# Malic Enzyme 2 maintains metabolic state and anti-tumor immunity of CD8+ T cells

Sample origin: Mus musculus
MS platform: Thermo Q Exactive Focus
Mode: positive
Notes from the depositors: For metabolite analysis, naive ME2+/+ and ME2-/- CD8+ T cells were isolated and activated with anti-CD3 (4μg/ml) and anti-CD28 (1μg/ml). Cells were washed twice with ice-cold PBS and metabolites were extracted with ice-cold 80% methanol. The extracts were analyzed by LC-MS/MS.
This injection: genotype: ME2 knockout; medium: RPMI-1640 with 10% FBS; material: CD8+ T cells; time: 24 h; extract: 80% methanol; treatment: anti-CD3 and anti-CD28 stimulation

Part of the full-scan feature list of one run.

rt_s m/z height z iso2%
144 116.082 1.1e5 - -
144 628.195 1.1e5 - -
145 436.342 2.1e6 1 4
145 71.086 1.9e6 - -
145 454.292 1.5e6 1 5
145 465.370 1.3e6 1 -
145 261.148 9.9e5 1 -
145 473.318 9.6e5 1 35
145 819.517 5.5e5 1 -
145 335.106 4.7e5 - -
145 89.283 4.4e5 - -
145 495.269 2.8e5 1 -
145 217.195 2.7e5 - -
145 498.243 2.5e5 1 -
145 88.732 2.5e5 - -
145 89.394 2.5e5 - -
145 203.179 1.8e5 - -
145 531.274 1.7e5 1 -
145 407.386 1.6e5 - -
145 303.268 1.5e5 - -
145 88.843 1.4e5 - -
145 519.138 1.2e5 - -
145 289.253 1.1e5 - -
146 113.132 1.8e6 1 -
146 167.034 1.8e6 1 -
146 121.028 9.5e5 - -
146 474.313 7.4e5 1 -
146 407.367 5.5e5 - -
146 191.179 4.5e5 1 -
146 501.441 4.4e5 1 -
146 490.389 3.9e5 - -
146 231.211 2.0e5 - -
146 431.178 1.7e5 - -
146 134.060 1.6e5 - -
146 520.436 1.4e5 - -
146 352.153 1.2e5 - -
146 488.446 1.1e5 - -
146 161.132 1.1e5 - -
147 497.396 5.1e5 1 -
147 674.462 2.6e5 - -
147 285.258 2.4e5 - -
147 177.164 1.7e5 - -
147 481.344 1.7e5 - -
147 321.206 1.6e5 - -
147 371.101 1.4e5 - -
147 389.268 1.2e5 - -
147 467.386 1.2e5 - -
148 301.141 7.3e5 1 -
148 173.132 5.7e5 - -
148 691.418 2.2e5 - -
148 484.414 2.2e5 - -
148 492.441 2.1e5 - -
148 308.143 1.7e5 - -
148 312.326 1.5e5 - -
148 351.323 1.1e5 - -
149 205.086 6.5e5 1 -
149 266.173 3.4e5 - -
149 272.222 2.8e5 - -
149 135.117 2.2e5 - -
149 321.315 2.1e5 - -
149 317.115 1.9e5 - -
149 209.190 1.3e5 - -
150 171.101 2.1e6 1 -
150 443.388 2.0e6 1 17
150 408.308 1.7e6 1 -
150 892.592 1.1e6 1 22
150 483.381 1.1e6 1 -
150 211.169 9.1e5 1 -
150 897.548 8.6e5 1 24
150 245.175 8.1e5 - -
150 776.603 7.1e5 1 -
150 250.178 6.6e5 1 -
150 109.101 6.5e5 - -
150 254.211 6.4e5 - -
150 529.253 5.9e5 - -
150 431.384 4.8e5 - -
150 294.206 4.0e5 - -
150 192.151 3.9e5 - -
150 93.070 3.7e5 - -
150 85.065 3.5e5 - -
150 229.180 3.1e5 - -
150 149.132 3.0e5 - -
150 221.117 2.8e5 - -
150 822.624 2.8e5 1 -
150 105.070 2.8e5 - -
150 386.326 2.7e5 - -
150 350.305 2.6e5 - -
150 97.065 2.6e5 - -
150 156.138 2.5e5 - -
150 424.282 2.5e5 - -
150 573.389 2.4e5 - -
150 419.352 2.3e5 - -
150 771.645 2.2e5 - -
150 83.049 2.1e5 - -
150 362.303 2.1e5 - -
150 123.117 2.0e5 - -
150 141.091 1.8e5 - -
150 532.327 1.7e5 - -
150 340.321 1.7e5 - -
150 361.222 1.4e5 - -
150 153.127 1.4e5 - -
150 145.985 1.4e5 - -
150 126.091 1.4e5 - -
150 461.398 1.3e5 - -
150 297.082 1.3e5 - -
150 248.237 1.1e5 - -
150 208.169 2.2e6 1 -
150 149.096 2.2e6 1 -
150 351.180 1.8e6 1 -
150 444.379 1.4e6 1 -
150 467.279 1.3e6 1 -
150 181.159 1.2e6 1 -
150 319.190 1.2e6 1 -
150 163.148 1.2e6 1 -
150 95.085 1.1e6 - -
150 81.070 1.1e6 - -
150 193.159 1.1e6 1 -
150 91.054 1.1e6 - -
150 870.609 1.1e6 1 23
150 175.148 8.4e5 - -
150 572.358 7.8e5 1 -
150 153.091 7.6e5 - -
150 392.254 7.4e5 1 -
150 107.085 5.9e5 - -
150 127.075 4.8e5 - -
150 170.154 4.4e5 - -
150 131.085 4.2e5 - -
150 109.622 4.1e5 - -
150 333.169 3.7e5 - -
150 526.246 3.4e5 - -
150 516.331 3.3e5 - -
150 121.101 3.0e5 - -
150 128.107 2.9e5 - -
150 121.323 2.8e5 - -
150 180.175 2.7e5 - -
150 199.193 2.6e5 - -
150 335.185 2.6e5 - -
150 147.080 2.5e5 - -
150 83.085 2.4e5 - -
150 187.112 2.3e5 - -
150 109.734 2.3e5 - -
150 147.117 2.1e5 - -
150 237.185 2.0e5 - -
150 303.289 2.0e5 - -
150 129.091 2.0e5 - -
150 123.964 1.9e5 - -
150 255.174 1.8e5 - -
150 299.062 1.8e5 - -
150 85.028 1.7e5 - -
150 327.078 1.7e5 - -
150 97.101 1.6e5 - -
150 558.343 1.5e5 - -
150 72.044 1.4e5 - -
150 355.069 1.4e5 - -
151 584.394 8.0e5 1 -
151 227.164 5.6e5 - -
151 111.080 4.9e5 - -
151 368.316 3.8e5 1 -
151 795.409 2.7e5 - -
151 125.096 2.7e5 - -
151 169.086 2.5e5 - -
151 401.341 2.5e5 - -
151 364.342 2.4e5 - -
151 125.580 2.0e5 - -
151 210.185 1.9e5 - -
151 109.065 1.7e5 - -
151 227.187 1.6e5 - -
151 247.133 1.6e5 - -
151 99.080 1.6e5 - -
151 227.200 1.5e5 - -
151 301.180 1.5e5 - -
151 249.185 1.3e5 - -
151 284.972 1.3e5 - -
151 385.346 1.2e5 - -
151 366.373 1.1e5 - -
152 398.241 1.6e6 1 -
152 352.321 1.1e6 1 -
152 434.312 8.3e5 1 -
152 421.317 8.0e5 1 -
152 414.215 5.5e5 - -
152 354.336 4.8e5 - -
152 442.367 3.2e5 - -
152 394.270 3.0e5 - -
152 377.256 2.7e5 - -
152 347.315 2.4e5 - -
152 275.258 1.9e5 - -
152 201.164 1.9e5 - -
152 142.123 1.4e5 - -
152 397.342 1.3e5 - -
153 104.107 2.3e6 - -
153 130.159 1.9e6 - -
153 592.249 7.7e5 1 -
153 768.538 5.1e5 1 -
153 408.368 4.3e5 - -
153 445.212 4.2e5 - -
153 505.411 3.2e5 1 -
153 353.196 2.5e5 - -
153 369.311 2.0e5 - -
153 428.352 1.8e5 - -
153 449.348 1.7e5 - -
153 608.224 1.5e5 - -
153 295.202 1.3e5 - -
153 370.295 1.3e5 - -
153 280.249 1.2e5 - -
154 223.063 9.5e5 - -
154 336.326 7.8e5 1 -
154 380.337 6.2e5 1 -
154 319.284 5.6e5 - -
154 328.321 4.6e5 - -
154 336.311 4.3e5 - -
154 363.310 4.2e5 - -
154 414.321 2.5e5 - -
154 224.063 2.3e5 - -
154 391.342 2.3e5 - -
154 383.279 2.2e5 - -
154 677.227 1.9e5 - -
154 356.279 1.7e5 - -
154 248.059 1.5e5 - -
154 263.056 1.5e5 - -
155 379.238 7.3e5 1 -
155 400.305 7.1e5 1 -
155 452.394 4.6e5 - -
155 458.347 3.7e5 - -
155 470.399 3.6e5 1 -
155 277.922 2.0e5 - -
155 310.310 2.0e5 - -
155 319.299 1.5e5 - -
155 263.237 1.1e5 - -
156 444.332 2.2e6 1 -
156 916.520 2.1e6 1 19
156 149.096 8.9e5 - -
156 256.263 4.9e5 1 -
156 273.091 3.8e5 - -
156 104.062 1.5e5 - -
156 639.311 1.4e5 - -
156 327.008 1.3e5 - -
156 225.060 1.2e5 - -
156 291.253 1.2e5 - -
156 106.065 1.1e5 - -
157 300.290 1.3e6 1 -
157 295.117 9.6e5 1 -
157 424.363 9.2e5 1 -
157 397.201 9.2e5 1 -
157 921.476 6.6e5 1 -
157 522.171 5.8e5 1 -
157 851.397 5.7e5 1 -
157 514.316 4.9e5 1 -
157 496.421 4.7e5 1 -
157 466.298 3.7e5 - -
157 118.065 2.9e5 - -
157 263.128 2.7e5 - -
157 147.065 2.6e5 - -
157 427.305 2.5e5 - -
157 827.470 2.3e5 1 -
157 501.284 2.3e5 - -
157 482.405 2.0e5 - -
157 103.803 1.9e5 - -
157 158.154 1.6e5 - -
157 446.253 1.6e5 - -
157 800.531 1.6e5 - -
157 279.123 1.5e5 - -
157 117.070 1.5e5 - -
157 868.374 1.3e5 - -
157 337.143 1.3e5 - -
157 590.390 1.2e5 - -
158 352.307 5.2e5 - -
158 502.280 4.8e5 1 -
158 502.374 4.5e5 1 -
158 286.274 4.0e5 - -
158 431.094 2.5e5 - -
158 822.514 2.2e5 - -
158 518.311 2.2e5 1 -
158 407.336 2.1e5 - -
158 544.362 2.1e5 - -
158 129.055 1.8e5 - -
158 133.065 1.7e5 - -
158 501.336 1.2e5 - -
159 468.389 1.1e6 1 -
159 254.248 1.1e6 1 -
159 256.227 6.4e5 1 -
159 540.447 4.8e5 1 -
159 258.242 3.4e5 - -
159 471.331 2.2e5 - -
159 493.314 1.8e5 - -
159 684.562 1.2e5 - -
159 427.384 1.1e5 - -
159 172.169 1.1e5 - -
159 236.074 1.1e5 - -
159 520.436 1.1e5 - -
160 546.400 6.0e5 1 -
160 242.211 5.2e5 - -
160 396.104 1.7e5 - -
160 354.092 1.7e5 - -
160 217.107 1.6e5 - -
160 634.416 1.3e5 - -
160 225.196 1.1e5 - -
160 512.415 1.0e6 1 -
160 175.148 7.9e5 - -
160 229.180 4.0e5 - -
160 584.473 3.9e5 1 -
160 515.358 3.0e5 - -
160 474.233 2.3e5 - -
160 266.152 1.5e5 - -
160 537.340 1.5e5 - -
161 250.178 2.0e6 1 -
161 193.159 1.0e6 1 -
161 211.169 1.0e6 - -
161 590.426 5.1e5 1 -
161 893.595 2.1e5 - -
161 570.457 1.6e5 - -
161 526.431 1.6e5 - -
161 440.358 1.5e5 - -
161 339.208 1.3e5 - -
161 131.085 1.1e5 - -
161 151.148 1.1e5 - -
162 316.212 1.2e6 1 -
162 556.442 9.5e5 1 -
162 290.284 3.2e5 - -
162 628.500 3.2e5 - -
162 244.227 2.4e5 - -
162 597.340 1.8e5 - -
162 559.384 1.7e5 - -
162 678.442 1.2e5 - -
162 304.248 1.0e5 - -
163 214.180 9.5e5 - -
163 124.087 2.2e5 - -
163 192.944 2.0e5 - -
163 484.384 2.0e5 - -
163 210.185 1.5e5 - -
163 183.174 1.5e5 - -
163 128.107 1.1e5 - -
163 340.348 1.1e5 - -
164 437.373 9.4e5 1 -
164 634.452 5.0e5 1 -
164 672.526 3.0e5 1 -
164 184.169 2.3e5 - -
164 459.356 2.2e5 - -
164 614.441 1.6e5 - -
164 614.484 1.4e5 - -
165 600.468 8.5e5 1 -
165 232.190 6.3e5 - -
165 678.479 5.2e5 - -
165 423.358 1.7e5 - -
165 641.366 1.4e5 - -
165 993.560 1.3e5 - -
166 131.162 2.9e5 - -
166 502.425 1.6e5 - -
166 101.060 1.5e5 - -
166 526.247 1.1e5 - -
167 163.133 1.5e6 - -
167 644.494 7.0e5 1 -
167 107.070 3.9e5 - -
167 185.115 3.9e5 - -
167 73.829 2.3e5 - -
167 377.045 1.9e5 - -
167 484.005 1.2e5 - -
167 328.321 1.2e5 - -
168 722.505 4.3e5 1 -
168 89.060 3.2e5 - -
168 937.449 2.7e5 - -
168 768.537 1.9e5 - -
168 176.151 1.5e5 - -
168 401.309 1.3e5 - -
168 172.105 1.2e5 - -
168 335.279 1.2e5 - -
168 358.980 1.1e5 - -
168 142.123 1.1e5 - -
169 107.967 8.1e5 - -
169 688.520 5.9e5 1 -
169 98.071 4.7e5 - -
169 207.159 2.7e5 - -
169 78.721 2.0e5 - -
169 130.065 1.1e5 - -
170 203.062 2.0e5 - -
170 257.230 1.2e5 - -
170 263.056 1.1e5 - -
170 800.531 1.1e5 - -
170 415.230 2.9e5 - -
170 291.116 2.9e5 - -
170 122.096 2.8e5 - -
170 515.358 2.2e5 - -
170 804.604 1.8e5 - -
170 848.449 1.7e5 - -
170 811.560 1.4e5 - -
170 547.403 1.3e5 - -
170 89.071 1.2e5 - -
170 183.078 1.1e5 - -
170 393.258 1.0e5 - -
171 416.228 5.6e5 1 -
171 505.390 2.9e5 - -
171 923.482 1.5e5 - -
171 123.080 1.5e5 - -
171 83.613 1.4e5 - -
171 634.416 1.2e5 - -
172 135.080 1.4e6 - -
172 123.941 1.7e5 - -
172 237.185 1.6e5 - -
172 414.285 1.6e5 - -
172 108.081 1.5e5 - -
172 432.257 1.4e5 - -
